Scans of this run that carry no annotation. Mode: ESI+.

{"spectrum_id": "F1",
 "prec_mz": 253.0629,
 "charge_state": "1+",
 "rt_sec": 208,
 "mz_values": [57.071, 66.043, 84.960, 102.971, 116.966, 141.054, 159.026, 169.011, 172.992, 187.022, 197.117, 205.032, 210.038, 211.003],
 "intensity_values": [23, 16, 1000, 100, 17, 18, 22, 343, 17, 951, 34, 160, 46, 23]}

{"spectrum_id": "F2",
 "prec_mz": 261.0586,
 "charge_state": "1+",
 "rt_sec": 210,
 "mz_values": [84.960, 131.002, 149.012, 167.023, 177.007, 194.942, 194.963, 195.018, 202.954, 219.926, 220.963, 232.964, 246.000, 250.974],
 "intensity_values": [107, 427, 1000, 283, 687, 164, 188, 261, 93, 160, 103, 81, 125, 122]}

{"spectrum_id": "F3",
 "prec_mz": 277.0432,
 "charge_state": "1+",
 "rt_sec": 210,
 "mz_values": [66.043, 77.945, 80.945, 84.960, 116.966, 182.001, 183.007, 192.910, 197.995, 211.002, 218.925, 224.026, 235.169, 255.107],
 "intensity_values": [333, 38, 37, 43, 46, 52, 202, 48, 63, 1000, 51, 39, 127, 35]}

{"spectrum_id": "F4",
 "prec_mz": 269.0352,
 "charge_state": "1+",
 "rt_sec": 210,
 "mz_values": [66.043, 89.941, 131.002, 140.994, 149.013, 156.989, 159.004, 175.000, 184.984, 202.994, 216.055, 220.936, 266.999],
 "intensity_values": [86, 111, 80, 705, 124, 466, 709, 297, 402, 1000, 72, 156, 75]}

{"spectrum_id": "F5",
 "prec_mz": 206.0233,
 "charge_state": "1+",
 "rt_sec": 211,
 "mz_values": [66.043, 88.022, 116.053, 116.966, 140.988, 168.056, 175.002, 178.038, 181.968, 183.007],
 "intensity_values": [671, 66, 83, 183, 41, 53, 49, 68, 42, 1000]}

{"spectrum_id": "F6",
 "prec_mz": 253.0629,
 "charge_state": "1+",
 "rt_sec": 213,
 "mz_values": [66.043, 84.960, 102.971, 120.981, 141.054, 169.011, 187.022, 197.116, 201.037, 205.032, 208.985, 210.038, 211.003, 224.012],
 "intensity_values": [18, 1000, 97, 20, 33, 357, 917, 26, 18, 154, 22, 26, 34, 18]}

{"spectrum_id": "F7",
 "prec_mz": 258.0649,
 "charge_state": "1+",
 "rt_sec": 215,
 "mz_values": [84.960, 140.994, 156.989, 159.004, 170.049, 184.984, 188.059, 192.002, 202.994, 206.070, 230.070, 234.064, 248.081, 258.066],
 "intensity_values": [458, 191, 125, 103, 453, 117, 1000, 108, 292, 185, 777, 75, 843, 210]}

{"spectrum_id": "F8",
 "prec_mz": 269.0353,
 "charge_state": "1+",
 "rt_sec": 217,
 "mz_values": [66.043, 72.938, 84.960, 89.940, 131.001, 140.994, 156.989, 159.004, 174.999, 177.007, 184.983, 195.017, 202.994, 214.192],
 "intensity_values": [99, 94, 121, 104, 82, 521, 504, 659, 183, 129, 408, 95, 1000, 90]}

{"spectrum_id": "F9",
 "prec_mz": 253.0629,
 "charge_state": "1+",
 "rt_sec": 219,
 "mz_values": [57.071, 84.960, 102.971, 116.967, 120.981, 141.055, 169.011, 183.008, 187.022, 197.117, 205.033, 208.984, 210.038, 219.847],
 "intensity_values": [17, 1000, 116, 15, 20, 21, 328, 15, 940, 33, 152, 16, 41, 25]}

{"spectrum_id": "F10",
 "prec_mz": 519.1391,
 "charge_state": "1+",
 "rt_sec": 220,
 "mz_values": [73.047, 75.991, 91.058, 95.109, 149.045, 167.056, 224.026, 239.095, 264.111, 281.052, 283.030, 299.061, 344.978, 359.030],
 "intensity_values": [238, 56, 438, 68, 128, 596, 82, 90, 63, 103, 166, 1000, 322, 99]}

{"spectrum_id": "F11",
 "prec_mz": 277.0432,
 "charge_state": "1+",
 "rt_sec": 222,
 "mz_values": [66.043, 116.966, 174.899, 182.001, 183.007, 192.910, 197.994, 210.922, 210.981, 211.002, 216.813, 216.838, 218.926, 235.170],
 "intensity_values": [323, 53, 103, 63, 232, 172, 75, 65, 93, 1000, 82, 260, 80, 259]}

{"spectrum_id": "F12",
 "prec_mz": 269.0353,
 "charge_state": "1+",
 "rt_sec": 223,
 "mz_values": [66.043, 70.066, 84.960, 89.941, 107.951, 140.994, 149.013, 156.989, 159.004, 174.999, 177.007, 184.984, 202.994, 240.226],
 "intensity_values": [75, 97, 82, 122, 59, 643, 86, 451, 636, 258, 107, 400, 1000, 60]}

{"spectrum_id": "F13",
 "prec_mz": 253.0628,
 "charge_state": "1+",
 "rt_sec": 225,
 "mz_values": [57.071, 84.960, 102.970, 120.981, 141.055, 169.011, 183.007, 187.022, 197.117, 205.032, 208.984, 210.038, 211.003, 220.868],
 "intensity_values": [24, 1000, 106, 29, 40, 304, 32, 990, 53, 134, 25, 35, 35, 24]}

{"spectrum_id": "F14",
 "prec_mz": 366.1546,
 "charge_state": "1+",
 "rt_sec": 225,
 "mz_values": [121.065, 147.080, 175.099, 176.107, 187.099, 200.107, 202.123, 216.762, 218.118, 219.125, 220.132, 236.128, 278.139, 366.154],
 "intensity_values": [823, 38, 69, 107, 32, 152, 464, 65, 369, 278, 67, 272, 31, 1000]}

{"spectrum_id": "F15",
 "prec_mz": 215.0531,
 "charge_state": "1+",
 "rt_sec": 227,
 "mz_values": [56.965, 74.976, 84.960, 98.976, 100.991, 112.991, 119.001, 131.002, 149.012, 158.927, 167.023, 176.938, 192.000, 215.053],
 "intensity_values": [314, 36, 116, 79, 79, 116, 47, 377, 1000, 67, 332, 49, 38, 46]}

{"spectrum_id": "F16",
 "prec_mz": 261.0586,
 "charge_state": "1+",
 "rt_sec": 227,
 "mz_values": [56.966, 66.043, 84.961, 85.059, 92.950, 131.002, 149.012, 167.022, 176.952, 177.007, 187.022, 192.965, 194.962, 195.017],
 "intensity_values": [64, 80, 68, 46, 46, 444, 1000, 335, 128, 835, 47, 74, 744, 381]}

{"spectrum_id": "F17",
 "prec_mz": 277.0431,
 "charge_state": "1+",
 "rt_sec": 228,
 "mz_values": [66.043, 80.946, 116.966, 131.953, 144.961, 148.988, 182.000, 183.007, 197.994, 211.002, 234.018, 235.170, 248.043, 277.043],
 "intensity_values": [347, 35, 46, 15, 24, 21, 45, 221, 69, 1000, 17, 18, 15, 43]}

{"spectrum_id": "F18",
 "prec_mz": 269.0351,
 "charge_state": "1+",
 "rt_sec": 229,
 "mz_values": [66.043, 70.066, 72.938, 89.940, 90.948, 107.951, 140.994, 156.989, 159.004, 174.999, 184.984, 202.994, 218.799, 226.010],
 "intensity_values": [102, 49, 47, 128, 66, 55, 726, 538, 747, 277, 483, 1000, 79, 53]}

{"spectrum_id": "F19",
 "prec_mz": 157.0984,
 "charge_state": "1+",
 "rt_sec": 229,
 "mz_values": [53.940, 56.965, 66.043, 72.938, 73.047, 75.027, 90.948, 91.058, 114.074, 123.959, 138.946, 139.056, 141.970, 157.098],
 "intensity_values": [14, 14, 234, 73, 540, 16, 30, 851, 21, 74, 45, 23, 86, 1000]}

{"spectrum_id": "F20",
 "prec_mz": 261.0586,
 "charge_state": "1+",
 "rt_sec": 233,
 "mz_values": [56.966, 66.043, 84.960, 108.098, 131.002, 149.012, 158.927, 167.022, 177.007, 194.944, 194.963, 195.017, 212.951, 217.809],
 "intensity_values": [60, 86, 78, 56, 455, 1000, 69, 274, 750, 107, 211, 249, 91, 269]}

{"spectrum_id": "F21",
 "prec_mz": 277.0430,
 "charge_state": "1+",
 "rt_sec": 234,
 "mz_values": [56.977, 66.043, 69.040, 116.966, 144.961, 181.999, 183.008, 197.994, 210.921, 211.002, 214.236, 217.892, 218.926, 235.169],
 "intensity_values": [28, 323, 32, 68, 37, 41, 217, 41, 46, 1000, 29, 150, 34, 94]}

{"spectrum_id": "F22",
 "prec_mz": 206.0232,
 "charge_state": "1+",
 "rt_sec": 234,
 "mz_values": [54.898, 66.043, 67.887, 80.946, 88.022, 116.053, 116.966, 175.001, 183.007],
 "intensity_values": [35, 766, 37, 69, 54, 87, 161, 70, 1000]}

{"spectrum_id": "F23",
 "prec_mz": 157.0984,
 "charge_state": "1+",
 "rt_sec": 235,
 "mz_values": [53.940, 56.966, 66.043, 72.938, 73.047, 75.027, 90.948, 91.058, 114.074, 123.959, 138.946, 139.056, 141.970, 157.098],
 "intensity_values": [24, 17, 204, 63, 608, 18, 34, 847, 24, 67, 49, 25, 77, 1000]}

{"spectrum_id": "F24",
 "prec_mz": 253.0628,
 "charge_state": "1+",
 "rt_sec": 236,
 "mz_values": [57.071, 84.960, 102.971, 141.055, 169.011, 179.107, 187.022, 197.117, 205.033, 208.984, 210.038, 211.002, 222.788, 239.074],
 "intensity_values": [17, 1000, 90, 38, 313, 19, 855, 30, 141, 35, 36, 18, 20, 66]}

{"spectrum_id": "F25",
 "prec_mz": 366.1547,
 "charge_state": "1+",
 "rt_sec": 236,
 "mz_values": [121.065, 147.080, 159.080, 164.108, 175.099, 176.107, 200.107, 202.122, 218.118, 219.125, 220.134, 236.128, 278.139, 366.154],
 "intensity_values": [827, 30, 33, 32, 48, 102, 128, 395, 354, 243, 49, 248, 35, 1000]}

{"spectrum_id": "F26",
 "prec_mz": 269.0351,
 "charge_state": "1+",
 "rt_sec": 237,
 "mz_values": [140.994, 156.988, 159.004, 174.999, 184.984, 202.994, 224.023, 266.998],
 "intensity_values": [620, 408, 560, 205, 511, 1000, 167, 185]}

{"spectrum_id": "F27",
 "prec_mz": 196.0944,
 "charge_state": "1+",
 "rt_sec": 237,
 "mz_values": [55.935, 57.034, 68.057, 80.945, 116.966, 139.982, 142.981, 154.982, 172.992, 174.955, 190.985, 192.964, 196.094],
 "intensity_values": [39, 62, 114, 53, 87, 34, 156, 114, 412, 30, 171, 80, 1000]}

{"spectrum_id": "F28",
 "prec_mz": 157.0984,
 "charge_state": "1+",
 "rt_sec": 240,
 "mz_values": [53.940, 66.043, 72.938, 73.047, 90.948, 91.058, 105.917, 114.074, 123.959, 138.946, 139.056, 141.970, 144.966, 157.098],
 "intensity_values": [18, 205, 54, 586, 26, 883, 19, 29, 62, 38, 26, 69, 16, 1000]}

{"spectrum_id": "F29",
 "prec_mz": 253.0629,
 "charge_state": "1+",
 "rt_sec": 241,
 "mz_values": [57.071, 84.960, 102.970, 134.097, 138.134, 141.055, 169.011, 187.022, 197.116, 205.032, 208.983, 210.037, 211.002, 239.074],
 "intensity_values": [46, 1000, 95, 47, 28, 47, 335, 968, 46, 162, 56, 30, 32, 106]}

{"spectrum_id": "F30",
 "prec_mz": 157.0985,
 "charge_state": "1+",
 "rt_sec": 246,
 "mz_values": [53.940, 66.043, 72.938, 73.047, 75.027, 86.097, 90.948, 91.058, 114.074, 123.959, 138.947, 139.056, 141.970, 157.098],
 "intensity_values": [25, 217, 65, 657, 17, 19, 38, 912, 29, 67, 43, 22, 73, 1000]}

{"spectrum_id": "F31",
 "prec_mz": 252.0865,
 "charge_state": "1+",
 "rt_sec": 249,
 "mz_values": [97.876, 111.008, 136.062, 165.007, 192.088, 216.833, 220.061, 238.071, 252.087],
 "intensity_values": [23, 23, 29, 23, 64, 151, 73, 1000, 121]}

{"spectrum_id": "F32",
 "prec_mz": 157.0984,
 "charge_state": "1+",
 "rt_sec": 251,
 "mz_values": [53.940, 66.043, 72.938, 73.047, 75.027, 90.948, 91.058, 105.917, 114.073, 123.959, 138.947, 139.056, 141.970, 157.098],
 "intensity_values": [23, 203, 63, 671, 19, 35, 897, 18, 30, 69, 49, 22, 72, 1000]}

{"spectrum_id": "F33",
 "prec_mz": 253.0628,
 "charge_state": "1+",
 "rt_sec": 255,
 "mz_values": [57.070, 73.048, 84.960, 95.086, 102.971, 141.054, 169.011, 183.007, 187.022, 197.117, 205.032, 208.984, 211.003, 239.074],
 "intensity_values": [46, 28, 929, 29, 81, 54, 312, 38, 1000, 100, 154, 36, 43, 91]}

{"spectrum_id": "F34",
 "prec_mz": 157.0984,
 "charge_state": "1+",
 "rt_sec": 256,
 "mz_values": [53.940, 66.043, 72.938, 73.047, 75.027, 90.948, 91.058, 114.074, 123.959, 126.956, 138.946, 139.056, 141.970, 157.098],
 "intensity_values": [22, 204, 57, 596, 16, 33, 864, 29, 56, 16, 46, 28, 66, 1000]}

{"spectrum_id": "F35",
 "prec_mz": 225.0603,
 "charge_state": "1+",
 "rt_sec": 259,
 "mz_values": [56.965, 66.043, 99.045, 100.891, 105.070, 116.966, 125.059, 155.116, 163.111, 183.007, 207.034, 211.008],
 "intensity_values": [66, 152, 75, 59, 55, 90, 98, 56, 111, 1000, 80, 70]}

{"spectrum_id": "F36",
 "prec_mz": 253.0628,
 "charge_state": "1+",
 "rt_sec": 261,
 "mz_values": [57.071, 59.899, 84.960, 102.970, 141.054, 169.011, 187.022, 197.116, 205.032, 211.001, 239.074],
 "intensity_values": [74, 46, 1000, 93, 91, 328, 943, 91, 187, 59, 162]}

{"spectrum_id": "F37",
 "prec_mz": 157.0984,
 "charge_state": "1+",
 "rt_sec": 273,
 "mz_values": [53.940, 66.043, 72.938, 73.047, 90.948, 91.058, 105.917, 114.073, 123.959, 126.956, 138.947, 139.056, 141.970, 157.098],
 "intensity_values": [26, 224, 73, 562, 41, 868, 18, 24, 72, 26, 45, 26, 72, 1000]}

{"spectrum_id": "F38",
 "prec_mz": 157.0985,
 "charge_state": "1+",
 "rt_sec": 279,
 "mz_values": [53.940, 66.043, 69.071, 72.938, 73.047, 90.948, 91.058, 123.959, 125.003, 126.956, 138.946, 139.056, 141.970, 157.098],
 "intensity_values": [36, 228, 20, 78, 704, 39, 973, 83, 21, 26, 70, 25, 79, 1000]}

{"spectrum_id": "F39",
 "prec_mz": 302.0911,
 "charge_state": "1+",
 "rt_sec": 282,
 "mz_values": [74.097, 112.007, 146.013, 164.023, 172.029, 182.034, 188.058, 190.039, 208.049, 224.051, 230.069, 232.049, 248.080, 250.060],
 "intensity_values": [88, 80, 76, 404, 78, 120, 79, 1000, 369, 86, 261, 536, 114, 147]}

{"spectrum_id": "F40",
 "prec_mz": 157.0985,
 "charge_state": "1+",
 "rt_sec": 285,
 "mz_values": [53.940, 66.043, 72.938, 73.047, 90.948, 91.058, 105.917, 114.073, 123.959, 126.956, 138.947, 141.970, 144.966, 157.098],
 "intensity_values": [39, 236, 83, 605, 38, 859, 24, 26, 75, 25, 65, 80, 26, 1000]}

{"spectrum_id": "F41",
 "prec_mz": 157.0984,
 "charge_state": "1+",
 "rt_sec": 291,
 "mz_values": [53.940, 66.043, 72.938, 73.047, 90.948, 91.058, 97.029, 105.917, 114.073, 123.959, 138.946, 141.970, 144.966, 157.098],
 "intensity_values": [40, 237, 87, 652, 43, 917, 25, 22, 28, 74, 51, 88, 24, 1000]}

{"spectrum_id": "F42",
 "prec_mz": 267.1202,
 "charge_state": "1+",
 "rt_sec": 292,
 "mz_values": [53.058, 73.047, 91.058, 219.229, 267.120],
 "intensity_values": [57, 157, 190, 53, 1000]}

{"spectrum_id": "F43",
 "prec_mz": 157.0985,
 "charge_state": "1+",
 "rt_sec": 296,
 "mz_values": [53.940, 66.043, 72.938, 73.047, 90.948, 91.058, 97.029, 105.917, 114.073, 123.959, 126.956, 138.946, 141.970, 157.098],
 "intensity_values": [46, 214, 77, 572, 44, 866, 20, 21, 21, 72, 26, 63, 85, 1000]}

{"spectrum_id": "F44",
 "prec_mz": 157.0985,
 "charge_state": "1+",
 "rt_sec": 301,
 "mz_values": [53.940, 66.043, 72.938, 73.047, 90.948, 91.058, 97.029, 114.074, 123.959, 125.003, 138.946, 141.970, 144.966, 157.098],
 "intensity_values": [46, 276, 81, 636, 33, 916, 33, 30, 78, 29, 64, 89, 29, 1000]}

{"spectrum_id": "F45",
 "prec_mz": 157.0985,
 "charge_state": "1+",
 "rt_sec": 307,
 "mz_values": [53.940, 66.043, 72.938, 73.047, 90.948, 91.058, 97.029, 114.073, 123.959, 125.003, 126.955, 138.946, 141.970, 157.098],
 "intensity_values": [42, 231, 72, 560, 40, 884, 78, 31, 65, 23, 25, 48, 84, 1000]}

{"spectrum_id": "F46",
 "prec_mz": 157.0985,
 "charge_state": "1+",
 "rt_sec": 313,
 "mz_values": [53.940, 66.043, 72.938, 73.047, 90.948, 91.058, 105.917, 123.959, 126.956, 138.946, 139.056, 141.970, 144.966, 157.098],
 "intensity_values": [34, 297, 96, 557, 41, 834, 22, 89, 29, 50, 24, 93, 31, 1000]}

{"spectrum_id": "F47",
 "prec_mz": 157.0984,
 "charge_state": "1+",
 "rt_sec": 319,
 "mz_values": [53.940, 66.043, 72.938, 73.047, 87.907, 90.948, 91.058, 105.917, 123.959, 126.955, 138.946, 139.056, 141.970, 157.098],
 "intensity_values": [27, 359, 118, 615, 27, 53, 921, 24, 132, 28, 80, 27, 132, 1000]}

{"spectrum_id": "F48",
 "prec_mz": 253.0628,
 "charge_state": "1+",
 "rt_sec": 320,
 "mz_values": [57.071, 66.043, 84.960, 102.971, 120.981, 141.055, 169.011, 187.022, 197.118, 205.033, 208.984, 210.038, 219.948, 219.970],
 "intensity_values": [18, 18, 1000, 96, 14, 28, 329, 955, 22, 177, 16, 36, 17, 12]}

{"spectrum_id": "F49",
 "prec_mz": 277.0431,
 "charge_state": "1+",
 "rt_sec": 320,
 "mz_values": [66.043, 80.946, 116.966, 144.961, 161.096, 182.001, 183.007, 197.995, 211.002, 211.026, 235.170, 248.042, 249.049, 277.044],
 "intensity_values": [353, 37, 66, 33, 23, 53, 256, 64, 1000, 23, 49, 19, 20, 36]}

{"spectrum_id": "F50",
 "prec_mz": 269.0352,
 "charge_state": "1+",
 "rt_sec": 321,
 "mz_values": [66.043, 85.059, 89.941, 90.948, 105.070, 140.994, 156.989, 159.004, 174.999, 184.983, 202.973, 202.994, 220.201, 226.010],
 "intensity_values": [113, 60, 88, 71, 48, 632, 370, 669, 238, 499, 65, 1000, 77, 50]}

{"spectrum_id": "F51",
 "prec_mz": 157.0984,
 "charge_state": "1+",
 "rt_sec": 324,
 "mz_values": [53.940, 66.043, 72.938, 73.047, 86.097, 90.948, 91.058, 105.917, 114.074, 123.959, 138.946, 141.970, 144.966, 157.098],
 "intensity_values": [40, 371, 108, 579, 23, 49, 863, 29, 32, 121, 73, 139, 26, 1000]}

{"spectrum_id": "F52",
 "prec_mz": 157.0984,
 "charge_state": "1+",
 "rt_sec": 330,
 "mz_values": [53.940, 56.965, 66.043, 72.938, 73.047, 90.948, 91.058, 105.917, 114.074, 123.959, 126.955, 138.946, 141.970, 157.098],
 "intensity_values": [57, 26, 281, 104, 586, 48, 884, 27, 26, 88, 29, 59, 109, 1000]}

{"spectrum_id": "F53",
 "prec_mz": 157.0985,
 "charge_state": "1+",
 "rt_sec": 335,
 "mz_values": [53.940, 66.043, 72.938, 73.047, 90.948, 91.058, 114.073, 123.959, 126.955, 133.950, 138.946, 141.970, 144.966, 157.098],
 "intensity_values": [48, 305, 102, 601, 55, 943, 30, 110, 42, 29, 58, 105, 37, 1000]}

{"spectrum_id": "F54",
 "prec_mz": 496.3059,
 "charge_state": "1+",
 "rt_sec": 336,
 "mz_values": [75.032, 97.876, 150.091, 208.169, 271.132, 303.316, 311.992, 324.976, 340.725, 398.693, 409.159, 496.306],
 "intensity_values": [26, 25, 32, 102, 66, 41, 25, 27, 24, 23, 24, 1000]}

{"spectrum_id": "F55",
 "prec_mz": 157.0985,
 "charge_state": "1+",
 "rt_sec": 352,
 "mz_values": [53.940, 66.043, 72.938, 73.047, 90.948, 91.058, 113.964, 114.073, 123.959, 126.956, 138.947, 141.970, 144.966, 157.098],
 "intensity_values": [64, 299, 114, 578, 53, 862, 28, 31, 83, 45, 58, 120, 37, 1000]}

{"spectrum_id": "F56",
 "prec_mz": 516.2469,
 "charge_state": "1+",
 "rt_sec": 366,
 "mz_values": [74.097, 186.089, 224.079, 268.978, 335.136, 351.166, 385.454, 516.246],
 "intensity_values": [63, 112, 36, 35, 227, 285, 40, 1000]}

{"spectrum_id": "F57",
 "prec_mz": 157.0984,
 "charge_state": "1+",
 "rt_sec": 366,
 "mz_values": [53.940, 66.043, 72.938, 73.047, 90.948, 91.058, 113.964, 115.964, 123.959, 126.956, 138.946, 141.970, 142.077, 157.098],
 "intensity_values": [41, 291, 117, 553, 66, 809, 30, 38, 109, 36, 66, 97, 31, 1000]}

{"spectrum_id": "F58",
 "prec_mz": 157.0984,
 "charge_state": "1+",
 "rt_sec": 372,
 "mz_values": [53.940, 66.043, 72.938, 73.047, 90.948, 91.058, 113.964, 114.074, 123.959, 129.070, 131.975, 138.947, 141.970, 157.098],
 "intensity_values": [38, 298, 114, 557, 60, 819, 32, 26, 89, 28, 27, 57, 78, 1000]}

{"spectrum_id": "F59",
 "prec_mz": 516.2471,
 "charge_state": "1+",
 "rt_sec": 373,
 "mz_values": [74.097, 81.947, 129.068, 172.859, 181.947, 186.089, 202.083, 222.036, 335.137, 351.167, 413.182, 467.988, 508.342, 516.247],
 "intensity_values": [37, 16, 17, 17, 17, 169, 19, 29, 324, 367, 41, 16, 17, 1000]}

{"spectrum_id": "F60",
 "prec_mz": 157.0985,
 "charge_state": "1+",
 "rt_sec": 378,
 "mz_values": [53.940, 66.043, 72.938, 73.047, 90.948, 91.058, 113.964, 114.073, 123.959, 126.956, 138.947, 141.970, 144.966, 157.099],
 "intensity_values": [25, 251, 81, 501, 46, 815, 24, 28, 80, 28, 49, 80, 24, 1000]}

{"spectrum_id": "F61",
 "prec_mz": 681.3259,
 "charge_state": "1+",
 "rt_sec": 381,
 "mz_values": [65.076, 130.137, 146.128, 186.089, 224.080, 335.136, 351.168, 413.185, 473.366, 500.215, 516.248, 681.326],
 "intensity_values": [27, 29, 33, 98, 38, 192, 338, 40, 34, 218, 120, 1000]}

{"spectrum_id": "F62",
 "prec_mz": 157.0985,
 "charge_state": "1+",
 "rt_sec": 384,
 "mz_values": [53.940, 66.043, 69.070, 72.938, 73.047, 90.948, 91.058, 113.964, 123.960, 129.070, 138.946, 141.970, 142.078, 157.098],
 "intensity_values": [42, 261, 27, 107, 554, 48, 785, 37, 67, 27, 44, 90, 28, 1000]}

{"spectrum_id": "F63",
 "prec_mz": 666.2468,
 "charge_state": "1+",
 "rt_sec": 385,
 "mz_values": [57.071, 74.097, 78.062, 220.249, 234.729, 527.989, 656.063],
 "intensity_values": [137, 1000, 39, 119, 37, 41, 41]}

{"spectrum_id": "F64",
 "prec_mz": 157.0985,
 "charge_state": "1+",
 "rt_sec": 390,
 "mz_values": [53.940, 66.043, 72.938, 73.047, 86.097, 90.948, 91.058, 113.964, 123.959, 129.070, 131.975, 138.947, 141.970, 157.098],
 "intensity_values": [38, 270, 110, 528, 35, 58, 843, 48, 89, 33, 35, 54, 110, 1000]}

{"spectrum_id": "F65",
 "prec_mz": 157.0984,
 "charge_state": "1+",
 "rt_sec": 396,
 "mz_values": [53.940, 66.043, 69.070, 72.938, 73.047, 86.097, 90.948, 91.058, 113.964, 114.074, 123.960, 138.947, 141.970, 157.099],
 "intensity_values": [40, 262, 40, 127, 471, 31, 53, 807, 56, 33, 80, 54, 87, 1000]}

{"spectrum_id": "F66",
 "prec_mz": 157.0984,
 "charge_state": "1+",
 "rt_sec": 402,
 "mz_values": [53.940, 66.043, 72.938, 73.047, 86.097, 90.948, 91.058, 113.964, 115.964, 123.959, 126.955, 138.947, 141.970, 157.098],
 "intensity_values": [72, 263, 115, 546, 50, 49, 803, 41, 41, 87, 47, 64, 97, 1000]}

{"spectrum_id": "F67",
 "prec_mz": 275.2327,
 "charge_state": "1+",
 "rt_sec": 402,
 "mz_values": [57.071, 74.097, 189.102, 191.046, 201.102, 214.086, 229.097, 257.092],
 "intensity_values": [104, 1000, 138, 41, 92, 459, 387, 342]}

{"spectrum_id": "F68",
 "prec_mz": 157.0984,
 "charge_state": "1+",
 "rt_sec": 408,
 "mz_values": [53.940, 66.043, 72.938, 73.047, 90.948, 91.058, 113.964, 115.964, 123.959, 129.070, 138.947, 141.969, 142.078, 157.099],
 "intensity_values": [41, 314, 115, 563, 54, 857, 45, 43, 84, 46, 58, 102, 41, 1000]}

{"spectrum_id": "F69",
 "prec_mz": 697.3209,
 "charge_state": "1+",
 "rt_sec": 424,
 "mz_values": [110.126, 202.083, 217.947, 303.321, 335.138, 367.163, 500.212, 532.238, 697.320],
 "intensity_values": [44, 63, 133, 63, 285, 330, 197, 103, 1000]}

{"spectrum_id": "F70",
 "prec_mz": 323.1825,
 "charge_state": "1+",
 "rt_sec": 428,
 "mz_values": [79.054, 105.070, 147.081, 163.111, 298.051, 303.327, 323.182],
 "intensity_values": [66, 160, 68, 70, 156, 225, 1000]}

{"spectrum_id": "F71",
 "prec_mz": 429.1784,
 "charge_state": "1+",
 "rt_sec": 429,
 "mz_values": [71.093, 73.047, 76.003, 91.058, 149.045, 167.055, 217.156, 217.182, 248.104, 303.318, 342.998, 359.029, 365.879, 429.178],
 "intensity_values": [48, 286, 50, 514, 85, 208, 152, 126, 287, 65, 74, 332, 48, 1000]}

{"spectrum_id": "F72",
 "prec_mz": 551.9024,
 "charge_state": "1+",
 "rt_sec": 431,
 "mz_values": [60.081, 91.055, 119.049, 130.086, 150.091, 264.866, 292.863, 294.861, 303.333, 374.785, 431.845, 432.852, 492.827, 551.901],
 "intensity_values": [62, 1000, 831, 22, 36, 22, 46, 23, 79, 78, 47, 67, 69, 176]}

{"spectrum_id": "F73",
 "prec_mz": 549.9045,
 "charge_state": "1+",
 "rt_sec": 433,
 "mz_values": [58.066, 60.082, 65.039, 91.055, 119.049, 150.091, 219.775, 219.797, 292.863, 372.789, 429.844, 430.856, 490.831, 549.904],
 "intensity_values": [33, 63, 28, 1000, 826, 30, 44, 26, 60, 60, 32, 60, 61, 203]}

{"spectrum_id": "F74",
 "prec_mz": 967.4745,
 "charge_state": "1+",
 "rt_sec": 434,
 "mz_values": [249.121, 350.172, 375.164, 403.159, 447.184, 525.270, 601.297, 626.320, 647.299, 691.327, 850.397, 923.445, 949.464, 967.473],
 "intensity_values": [50, 39, 101, 95, 68, 39, 35, 42, 58, 57, 33, 106, 42, 1000]}

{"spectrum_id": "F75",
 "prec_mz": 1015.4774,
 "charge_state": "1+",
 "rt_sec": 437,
 "mz_values": [180.044, 303.328, 389.214, 502.265, 545.265, 613.289, 631.307, 675.329, 753.209, 790.358, 834.386, 907.448, 951.479, 1015.466],
 "intensity_values": [42, 41, 169, 60, 40, 56, 124, 113, 40, 37, 43, 137, 1000, 157]}

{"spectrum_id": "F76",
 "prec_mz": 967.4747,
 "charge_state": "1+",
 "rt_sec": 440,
 "mz_values": [150.091, 303.330, 375.162, 376.146, 403.158, 419.193, 525.264, 527.012, 626.316, 647.298, 691.325, 923.449, 949.465, 967.474],
 "intensity_values": [51, 152, 112, 46, 91, 41, 49, 36, 57, 65, 70, 80, 49, 1000]}

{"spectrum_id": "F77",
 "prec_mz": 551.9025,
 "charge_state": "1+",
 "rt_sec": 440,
 "mz_values": [58.066, 60.081, 70.066, 91.055, 119.049, 150.091, 292.863, 294.861, 303.344, 374.786, 431.846, 432.851, 492.829, 551.902],
 "intensity_values": [22, 63, 17, 1000, 887, 21, 39, 41, 29, 58, 34, 66, 51, 210]}

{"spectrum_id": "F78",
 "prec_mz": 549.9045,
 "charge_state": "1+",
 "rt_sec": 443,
 "mz_values": [58.066, 60.081, 72.082, 91.055, 119.049, 120.057, 230.000, 292.863, 303.316, 372.790, 429.845, 430.855, 490.831, 549.905],
 "intensity_values": [21, 54, 24, 1000, 922, 25, 42, 45, 54, 67, 26, 58, 64, 237]}

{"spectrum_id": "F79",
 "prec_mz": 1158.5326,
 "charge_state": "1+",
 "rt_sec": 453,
 "mz_values": [263.102, 384.153, 385.150, 401.182, 429.174, 559.254, 661.296, 689.297, 707.304, 866.368, 939.421, 965.434, 983.447, 1158.534],
 "intensity_values": [54, 56, 56, 89, 169, 76, 79, 61, 165, 62, 88, 67, 1000, 992]}

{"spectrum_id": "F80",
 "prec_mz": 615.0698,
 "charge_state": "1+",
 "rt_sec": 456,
 "mz_values": [303.333, 388.025, 388.992, 428.001, 429.010, 430.018, 442.023, 468.035, 497.063, 514.022, 537.092, 569.064, 571.078, 615.068],
 "intensity_values": [74, 110, 700, 304, 194, 74, 82, 105, 165, 1000, 84, 473, 146, 530]}

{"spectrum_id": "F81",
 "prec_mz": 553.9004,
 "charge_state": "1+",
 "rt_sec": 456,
 "mz_values": [58.066, 60.081, 74.097, 91.055, 92.058, 119.049, 130.086, 294.861, 295.867, 303.351, 376.784, 434.852, 494.826, 553.903],
 "intensity_values": [30, 85, 48, 1000, 35, 881, 35, 73, 41, 27, 83, 55, 78, 185]}

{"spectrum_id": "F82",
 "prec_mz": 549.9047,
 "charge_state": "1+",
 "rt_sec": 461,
 "mz_values": [58.066, 60.081, 91.055, 119.049, 120.057, 264.869, 290.865, 292.863, 293.872, 372.789, 429.846, 430.855, 490.830, 549.905],
 "intensity_values": [21, 45, 1000, 849, 21, 18, 24, 33, 20, 93, 33, 72, 76, 247]}

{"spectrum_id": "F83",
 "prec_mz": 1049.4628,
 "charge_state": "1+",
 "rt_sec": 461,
 "mz_values": [85.111, 150.091, 359.167, 384.157, 464.259, 472.211, 665.293, 709.299, 897.417, 915.404, 941.433, 967.439, 985.464, 1049.456],
 "intensity_values": [28, 42, 59, 37, 31, 44, 62, 57, 35, 50, 139, 40, 1000, 237]}

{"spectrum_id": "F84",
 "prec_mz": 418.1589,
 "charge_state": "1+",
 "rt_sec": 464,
 "mz_values": [57.071, 74.097, 97.058, 219.105],
 "intensity_values": [115, 1000, 42, 147]}

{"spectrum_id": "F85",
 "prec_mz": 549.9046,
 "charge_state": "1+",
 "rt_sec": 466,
 "mz_values": [58.066, 65.039, 91.055, 119.049, 290.865, 292.863, 293.870, 303.307, 303.349, 372.789, 429.846, 430.853, 490.831, 549.904],
 "intensity_values": [27, 23, 1000, 722, 27, 43, 31, 24, 22, 171, 32, 91, 87, 234]}

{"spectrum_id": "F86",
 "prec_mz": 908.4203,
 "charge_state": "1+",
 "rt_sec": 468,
 "mz_values": [100.933, 188.069, 217.762, 217.788, 248.104, 266.114, 335.136, 413.183, 484.218, 500.215, 578.264, 665.293, 743.338, 908.420],
 "intensity_values": [41, 27, 32, 62, 118, 30, 334, 342, 22, 237, 243, 142, 121, 1000]}

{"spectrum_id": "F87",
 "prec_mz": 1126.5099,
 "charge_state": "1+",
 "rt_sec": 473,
 "mz_values": [302.146, 304.162, 330.141, 357.189, 385.185, 413.180, 498.230, 541.239, 627.274, 786.340, 903.422, 967.404, 1062.512, 1126.510],
 "intensity_values": [64, 71, 47, 45, 116, 195, 50, 50, 147, 67, 792, 44, 1000, 161]}

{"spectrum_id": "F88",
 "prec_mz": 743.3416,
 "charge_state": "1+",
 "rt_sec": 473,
 "mz_values": [59.050, 74.097, 188.067, 220.077, 248.105, 303.316, 305.128, 319.141, 335.136, 413.183, 500.215, 578.263, 718.356, 743.341],
 "intensity_values": [31, 35, 20, 27, 151, 16, 18, 17, 270, 445, 237, 183, 16, 1000]}

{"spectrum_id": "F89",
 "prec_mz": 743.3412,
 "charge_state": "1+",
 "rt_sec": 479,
 "mz_values": [59.050, 74.097, 188.068, 202.084, 248.105, 292.095, 305.126, 319.141, 335.136, 413.183, 484.225, 500.215, 578.262, 743.341],
 "intensity_values": [15, 16, 19, 12, 141, 11, 15, 20, 282, 457, 12, 237, 176, 1000]}

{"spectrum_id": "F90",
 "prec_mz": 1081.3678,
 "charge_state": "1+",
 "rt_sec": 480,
 "mz_values": [120.148, 283.106, 375.163, 384.156, 403.158, 447.185, 639.163, 681.289, 725.309, 740.213, 993.314, 1037.346, 1063.359, 1081.368],
 "intensity_values": [47, 46, 117, 42, 93, 48, 45, 77, 75, 36, 37, 115, 86, 1000]}

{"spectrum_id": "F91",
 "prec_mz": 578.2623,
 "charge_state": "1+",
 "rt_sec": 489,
 "mz_values": [70.066, 91.058, 105.070, 130.086, 150.091, 169.098, 248.104, 303.304, 303.345, 319.143, 335.136, 356.072, 413.183, 578.262],
 "intensity_values": [18, 25, 13, 12, 14, 12, 163, 17, 20, 19, 339, 17, 321, 1000]}

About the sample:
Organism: Rivularia sp.
MS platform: Q Exactive HF
Material: cyanobacterial biofilm crude extract
Title: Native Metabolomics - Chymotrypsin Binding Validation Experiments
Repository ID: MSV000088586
